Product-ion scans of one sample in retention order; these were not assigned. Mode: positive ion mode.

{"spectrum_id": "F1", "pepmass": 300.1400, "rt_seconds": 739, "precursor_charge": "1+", "peak_list": [[123.0854, 6], [215.0443, 6], [217.9359, 10], [238.2669, 6], [240.0514, 13], [244.2313, 100], [245.0200, 5], [264.1986, 12], [282.2116, 40], [283.2490, 25]]}

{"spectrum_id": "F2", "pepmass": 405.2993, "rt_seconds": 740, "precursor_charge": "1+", "peak_list": [[85.0701, 36], [99.0389, 71], [141.1041, 68], [149.0693, 42], [247.0678, 100], [265.1056, 28], [275.1625, 18], [289.2706, 44], [307.1459, 33], [387.2883, 24]]}

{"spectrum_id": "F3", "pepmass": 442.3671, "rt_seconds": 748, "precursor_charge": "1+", "peak_list": [[257.1142, 5], [309.2078, 7], [357.0340, 100], [358.1054, 19], [368.1266, 8], [369.2301, 6], [382.2339, 9], [385.2170, 8], [424.3023, 29], [425.2427, 16]]}

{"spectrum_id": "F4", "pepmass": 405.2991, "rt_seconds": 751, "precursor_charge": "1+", "peak_list": [[85.0523, 26], [99.0215, 62], [140.9672, 62], [148.9016, 44], [246.9884, 100], [261.0129, 13], [265.1360, 12], [289.0770, 67], [307.1144, 15], [387.2137, 19]]}

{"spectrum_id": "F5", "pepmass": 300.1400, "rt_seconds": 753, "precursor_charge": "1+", "peak_list": [[72.0963, 6], [110.1211, 5], [146.8918, 7], [181.0696, 12], [199.2524, 8], [200.2100, 6], [240.2371, 10], [254.1337, 8], [282.0664, 40], [283.2409, 100]]}

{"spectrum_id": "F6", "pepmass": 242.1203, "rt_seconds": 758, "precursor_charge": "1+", "peak_list": [[172.1250, 14], [181.9870, 54], [183.1793, 21], [196.0875, 39], [197.1334, 16], [200.1120, 15], [201.0380, 15], [207.1738, 18], [223.2732, 17], [224.1149, 100]]}

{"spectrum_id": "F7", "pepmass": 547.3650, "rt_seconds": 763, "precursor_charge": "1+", "peak_list": [[210.1853, 100], [227.2117, 38], [284.8684, 26], [306.8508, 18], [328.7628, 6], [328.8285, 6], [358.8888, 6], [386.8198, 10], [402.4426, 6], [466.7810, 9]]}

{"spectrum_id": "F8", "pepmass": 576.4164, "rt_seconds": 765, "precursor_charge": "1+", "peak_list": [[93.0418, 61], [95.0854, 81], [164.9301, 86], [187.9976, 91], [353.1723, 62], [357.1507, 94], [371.1635, 100], [449.7113, 75], [546.4306, 73], [550.4431, 70]]}

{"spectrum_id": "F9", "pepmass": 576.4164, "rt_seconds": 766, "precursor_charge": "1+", "peak_list": [[489.1776, 21], [491.0463, 28], [513.1740, 32], [516.2560, 32], [517.3445, 19], [518.3329, 23], [530.3929, 24], [557.4623, 35], [558.3269, 100], [559.2877, 50]]}

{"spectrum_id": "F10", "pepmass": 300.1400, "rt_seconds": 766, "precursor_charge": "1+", "peak_list": [[172.1084, 12], [195.1147, 30], [203.2564, 12], [214.9839, 29], [241.1691, 28], [242.0870, 26], [255.2878, 13], [264.2313, 33], [282.2921, 100], [283.2685, 73]]}

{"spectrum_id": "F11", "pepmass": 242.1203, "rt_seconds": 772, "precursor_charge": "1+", "peak_list": [[121.0988, 14], [121.9028, 10], [168.1701, 12], [169.1688, 13], [182.1907, 48], [183.0333, 27], [196.1592, 19], [200.1803, 17], [224.1875, 100], [225.2349, 46]]}

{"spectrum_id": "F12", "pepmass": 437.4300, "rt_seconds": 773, "peak_list": [[109.0369, 43], [111.0656, 32], [123.0327, 40], [125.0068, 42], [137.0391, 45], [151.0580, 72], [165.1501, 26], [193.1183, 54], [401.3262, 39], [419.3227, 100]]}

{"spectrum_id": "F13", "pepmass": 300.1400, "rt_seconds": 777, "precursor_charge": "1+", "peak_list": [[97.9959, 12], [137.9555, 16], [240.0981, 19], [240.9188, 23], [245.2148, 10], [252.1863, 15], [259.0556, 20], [272.2936, 16], [282.2696, 59], [283.1588, 100]]}

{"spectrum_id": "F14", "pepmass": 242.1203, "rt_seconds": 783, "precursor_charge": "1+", "peak_list": [[169.1475, 28], [182.0681, 85], [184.2082, 19], [185.0683, 27], [196.0750, 41], [199.9666, 31], [200.9257, 23], [206.1593, 38], [224.1666, 100], [225.1095, 64]]}

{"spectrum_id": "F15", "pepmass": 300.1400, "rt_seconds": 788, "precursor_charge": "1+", "peak_list": [[121.0331, 13], [154.1686, 12], [164.9386, 12], [188.9706, 21], [241.0072, 13], [245.0178, 15], [254.0725, 15], [281.0317, 11], [282.0997, 45], [283.1811, 100]]}

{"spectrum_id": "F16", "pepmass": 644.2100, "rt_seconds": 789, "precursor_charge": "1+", "peak_list": [[357.0978, 20], [372.9711, 31], [447.0944, 21], [459.1525, 21], [559.1096, 35], [595.0227, 100], [609.2009, 22], [625.5135, 25], [626.5141, 40], [627.3614, 68]]}

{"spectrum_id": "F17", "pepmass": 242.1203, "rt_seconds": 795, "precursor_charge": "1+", "peak_list": [[81.0846, 11], [168.9418, 11], [182.0347, 48], [183.0675, 13], [184.1552, 11], [198.0314, 8], [200.1545, 21], [201.0729, 9], [224.1086, 100], [225.2147, 32]]}

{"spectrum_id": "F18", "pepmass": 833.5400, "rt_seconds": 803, "peak_list": [[281.0620, 42], [355.0174, 100], [356.2153, 51], [697.0682, 44], [715.6883, 26], [748.0674, 92], [773.2579, 52], [774.1365, 47], [815.5366, 73], [816.5789, 83]]}

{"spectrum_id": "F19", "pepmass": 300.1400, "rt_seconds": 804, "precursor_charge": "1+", "peak_list": [[127.1155, 21], [168.0589, 26], [191.2236, 21], [195.9028, 23], [240.2202, 68], [243.2088, 28], [254.2841, 45], [270.0246, 29], [282.3220, 78], [283.2343, 100]]}

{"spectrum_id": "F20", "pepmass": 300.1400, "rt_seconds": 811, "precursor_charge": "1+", "peak_list": [[155.1834, 18], [165.0467, 18], [205.2268, 12], [227.1736, 14], [240.2097, 30], [241.1582, 19], [245.2109, 11], [254.2670, 20], [264.3038, 22], [282.2737, 100]]}

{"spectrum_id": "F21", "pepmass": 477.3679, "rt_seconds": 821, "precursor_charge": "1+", "peak_list": [[122.8318, 10], [193.0981, 10], [357.1984, 19], [403.2268, 18], [417.3294, 19], [418.3631, 13], [419.3617, 16], [431.3031, 11], [459.3254, 100], [460.2386, 58]]}

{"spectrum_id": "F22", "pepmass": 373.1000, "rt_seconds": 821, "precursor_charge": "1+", "peak_list": [[266.9980, 15], [268.9962, 45], [283.0462, 8], [285.0099, 17], [286.0087, 13], [287.0066, 79], [341.0374, 4], [357.0677, 100]]}

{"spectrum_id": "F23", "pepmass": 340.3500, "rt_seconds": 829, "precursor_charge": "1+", "peak_list": [[304.2591, 8], [305.2872, 55], [322.2729, 15], [323.2769, 100]]}

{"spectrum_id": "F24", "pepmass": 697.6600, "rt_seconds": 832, "peak_list": [[359.1086, 64], [360.1726, 100], [361.1684, 47], [612.2548, 48], [613.1843, 48], [637.3416, 46], [638.3894, 72], [665.5734, 32], [679.3242, 96], [680.2779, 45]]}

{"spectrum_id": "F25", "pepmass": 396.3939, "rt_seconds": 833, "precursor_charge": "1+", "peak_list": [[185.9254, 35], [298.2156, 78], [310.8992, 27], [312.1642, 31], [336.2345, 36], [360.3353, 52], [376.2753, 100], [378.1873, 74], [379.3168, 65], [396.3921, 39]]}

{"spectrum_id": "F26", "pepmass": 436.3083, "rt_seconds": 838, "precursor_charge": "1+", "peak_list": [[376.2884, 100], [394.2992, 19], [436.3097, 93]]}

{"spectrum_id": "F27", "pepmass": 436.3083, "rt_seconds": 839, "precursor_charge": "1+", "peak_list": [[376.3150, 100], [377.2988, 20], [418.3060, 8], [436.3120, 60]]}

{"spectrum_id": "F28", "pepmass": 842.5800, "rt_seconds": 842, "peak_list": [[286.7711, 38], [390.2257, 44], [505.2667, 37], [729.1840, 49], [738.7007, 52], [762.5325, 33], [782.6794, 38], [783.5028, 100], [784.3657, 56], [786.5159, 57]]}

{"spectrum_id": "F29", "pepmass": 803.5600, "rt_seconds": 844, "peak_list": [[219.1742, 100], [220.1776, 75], [221.1806, 18]]}

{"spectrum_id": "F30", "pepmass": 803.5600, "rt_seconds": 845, "peak_list": [[203.0308, 7], [204.0368, 6], [219.0926, 100], [220.0549, 77], [221.1365, 22], [730.2812, 8], [785.2982, 7], [786.3008, 37]]}

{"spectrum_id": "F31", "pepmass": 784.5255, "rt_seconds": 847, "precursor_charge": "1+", "peak_list": [[437.2971, 59], [668.3065, 24], [685.5173, 22], [699.3652, 22], [724.7164, 52], [725.6425, 20], [765.1993, 24], [766.5537, 46], [767.5018, 100], [769.5300, 25]]}

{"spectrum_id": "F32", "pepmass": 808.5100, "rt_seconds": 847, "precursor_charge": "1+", "peak_list": [[152.0069, 20], [219.1746, 12], [220.1780, 6], [241.1567, 12], [370.1741, 45], [371.1772, 33], [588.3419, 13], [589.3448, 34], [590.3483, 9], [808.5150, 100]]}

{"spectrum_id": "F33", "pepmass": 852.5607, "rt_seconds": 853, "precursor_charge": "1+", "peak_list": [[452.2043, 29], [634.2740, 99], [767.2308, 47], [768.1018, 31], [775.6131, 34], [790.1786, 29], [792.7151, 100], [825.8395, 39], [834.2676, 70], [835.6965, 31]]}

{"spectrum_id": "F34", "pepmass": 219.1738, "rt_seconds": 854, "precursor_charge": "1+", "peak_list": [[159.1855, 11], [201.3647, 11], [203.2075, 100]]}

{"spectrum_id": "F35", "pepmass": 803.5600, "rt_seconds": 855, "peak_list": [[219.1741, 100], [220.1776, 74], [221.1807, 15]]}

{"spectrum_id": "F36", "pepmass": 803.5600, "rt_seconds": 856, "peak_list": [[203.0604, 5], [219.1579, 100], [220.1496, 72], [221.1713, 17], [730.3008, 9], [785.7646, 13], [786.5831, 32]]}

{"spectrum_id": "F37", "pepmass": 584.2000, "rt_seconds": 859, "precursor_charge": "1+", "peak_list": [[237.0793, 100], [238.0798, 32], [239.0758, 54], [311.0978, 5], [313.0949, 7]]}

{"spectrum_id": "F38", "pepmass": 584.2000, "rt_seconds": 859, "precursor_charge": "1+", "peak_list": [[237.0680, 21], [238.1481, 8], [239.0682, 13], [373.0999, 5], [534.3693, 11], [535.0851, 100]]}

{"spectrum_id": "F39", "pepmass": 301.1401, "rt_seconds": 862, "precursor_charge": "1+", "peak_list": [[217.0110, 4], [240.2398, 100], [241.1234, 8], [245.0655, 10], [255.2866, 9], [283.3260, 14]]}

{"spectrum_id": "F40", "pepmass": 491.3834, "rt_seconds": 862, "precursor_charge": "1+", "peak_list": [[371.2182, 15], [403.3062, 11], [405.8250, 12], [431.1710, 21], [433.2453, 16], [435.2761, 12], [455.3911, 11], [473.2393, 100], [474.2778, 19], [482.9282, 81]]}

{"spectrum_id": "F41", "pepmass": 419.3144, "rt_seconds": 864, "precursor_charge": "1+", "peak_list": [[85.0725, 10], [127.0317, 31], [148.9407, 100], [275.0359, 93], [293.0928, 38], [401.2770, 4]]}

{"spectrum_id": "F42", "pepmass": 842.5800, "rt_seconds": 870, "peak_list": [[580.3849, 12], [706.8522, 17], [724.4555, 14], [757.5911, 100], [782.2738, 31], [784.6066, 15], [785.2381, 11], [806.6260, 17], [824.6485, 52], [825.4006, 22]]}

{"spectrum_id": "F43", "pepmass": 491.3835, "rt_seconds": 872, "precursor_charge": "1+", "peak_list": [[100.9468, 11], [123.1155, 15], [142.9478, 24], [164.9199, 17], [173.8820, 12], [187.9021, 12], [218.2492, 12], [243.9168, 12], [317.1904, 12], [371.1624, 100]]}

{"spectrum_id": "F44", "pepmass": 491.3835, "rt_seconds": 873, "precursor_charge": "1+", "peak_list": [[354.9050, 8], [371.1054, 14], [403.1967, 20], [431.3451, 38], [433.2514, 8], [435.2759, 10], [445.3269, 6], [473.1943, 100], [474.2629, 10], [482.8678, 69]]}

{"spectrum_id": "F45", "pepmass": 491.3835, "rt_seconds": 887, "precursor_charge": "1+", "peak_list": [[123.1167, 9], [137.1316, 7], [142.9480, 20], [164.9202, 41], [235.0367, 8], [272.0859, 7], [371.1623, 100], [372.1607, 12], [375.7107, 8], [417.2209, 11]]}

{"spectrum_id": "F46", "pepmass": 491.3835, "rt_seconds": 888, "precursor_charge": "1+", "peak_list": [[371.1985, 11], [379.1828, 7], [403.1891, 13], [431.3539, 20], [433.2068, 14], [435.1780, 13], [455.3608, 8], [473.2968, 100], [474.1842, 12], [482.8389, 35]]}

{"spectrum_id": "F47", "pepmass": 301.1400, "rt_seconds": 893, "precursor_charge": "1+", "peak_list": [[159.0717, 5], [165.1031, 6], [169.1279, 6], [170.9931, 6], [240.1522, 100], [240.9345, 12], [245.2704, 9], [255.1249, 6], [283.2317, 25]]}

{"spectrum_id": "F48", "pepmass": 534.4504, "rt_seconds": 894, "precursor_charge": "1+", "peak_list": [[371.0797, 38], [447.3083, 100], [448.9373, 33], [470.5105, 23], [474.4915, 55], [476.4722, 27], [477.2842, 31], [499.2887, 22], [516.1905, 89], [517.2040, 97]]}

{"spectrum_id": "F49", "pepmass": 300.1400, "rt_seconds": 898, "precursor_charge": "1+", "peak_list": [[151.9112, 12], [199.2233, 10], [210.1161, 10], [212.2029, 15], [215.1664, 10], [216.2533, 19], [240.1106, 49], [241.1682, 21], [282.2283, 100], [283.2569, 61]]}

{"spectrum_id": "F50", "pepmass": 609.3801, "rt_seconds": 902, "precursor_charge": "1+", "peak_list": [[251.1429, 11], [363.2194, 19], [407.1946, 12], [419.1325, 100], [473.1166, 14], [474.5262, 15], [475.2883, 97], [553.1828, 46], [591.3302, 52], [592.3954, 23]]}

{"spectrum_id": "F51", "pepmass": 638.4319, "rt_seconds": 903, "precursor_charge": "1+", "peak_list": [[496.4740, 30], [509.0145, 27], [548.5906, 89], [551.2151, 100], [553.1065, 40], [578.4224, 43], [582.2933, 35], [620.5245, 52], [621.4093, 57], [629.3664, 29]]}

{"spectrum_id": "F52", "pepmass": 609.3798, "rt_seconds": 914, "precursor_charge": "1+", "peak_list": [[355.1253, 90], [470.3079, 28], [473.1730, 30], [524.1606, 17], [524.9999, 22], [549.1873, 58], [551.1938, 24], [591.5597, 100], [592.4510, 62], [609.3790, 33]]}

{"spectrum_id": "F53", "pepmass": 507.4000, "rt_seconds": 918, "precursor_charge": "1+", "peak_list": [[343.1365, 7], [371.1981, 13], [395.0473, 9], [443.5351, 8], [447.1586, 32], [448.2286, 13], [449.2240, 8], [471.3613, 10], [489.3494, 100], [490.1252, 11]]}

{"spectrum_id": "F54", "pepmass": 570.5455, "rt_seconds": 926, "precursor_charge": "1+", "peak_list": [[123.0328, 4], [135.0692, 7], [149.0904, 5], [151.1450, 4], [225.1666, 41], [254.2672, 19], [272.2733, 100], [328.3347, 13], [496.5153, 13], [553.4047, 4]]}

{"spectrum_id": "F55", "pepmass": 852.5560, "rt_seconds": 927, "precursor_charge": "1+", "peak_list": [[282.9833, 100], [570.4938, 42], [592.5016, 44], [610.4232, 10]]}

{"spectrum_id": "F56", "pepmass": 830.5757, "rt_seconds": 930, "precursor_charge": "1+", "peak_list": [[570.4789, 88], [588.2902, 35], [644.8739, 28], [645.4995, 93], [674.4028, 29], [684.4130, 28], [685.3947, 77], [686.5554, 35], [784.6830, 34], [812.5218, 100]]}

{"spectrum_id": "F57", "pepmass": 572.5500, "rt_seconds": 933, "peak_list": [[135.0526, 11], [225.1674, 50], [226.1924, 41], [254.2715, 22], [255.3029, 20], [272.3139, 91], [273.3024, 100], [274.3039, 12], [329.3181, 18], [497.5338, 23]]}

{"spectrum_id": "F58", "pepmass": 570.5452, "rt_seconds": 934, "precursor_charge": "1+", "peak_list": [[123.1383, 7], [134.9870, 11], [137.0276, 5], [149.0923, 6], [158.1361, 5], [225.1432, 51], [254.2787, 17], [272.2566, 100], [328.3981, 20], [496.4920, 13]]}

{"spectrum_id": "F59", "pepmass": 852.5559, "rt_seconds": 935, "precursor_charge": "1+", "peak_list": [[282.9291, 100], [570.4534, 35], [592.4439, 40], [610.3869, 9]]}

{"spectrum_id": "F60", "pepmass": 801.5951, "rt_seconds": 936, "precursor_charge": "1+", "peak_list": [[183.9827, 19], [523.2695, 17], [592.3558, 5], [606.5377, 6], [607.3650, 28], [634.4443, 14], [635.4014, 48], [636.3780, 100], [652.3650, 19], [755.4916, 9]]}

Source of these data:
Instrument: LTQ Velos ETD
Method: LC-MS/MS lipidomics, positive mode
Run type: pooled QC
Study: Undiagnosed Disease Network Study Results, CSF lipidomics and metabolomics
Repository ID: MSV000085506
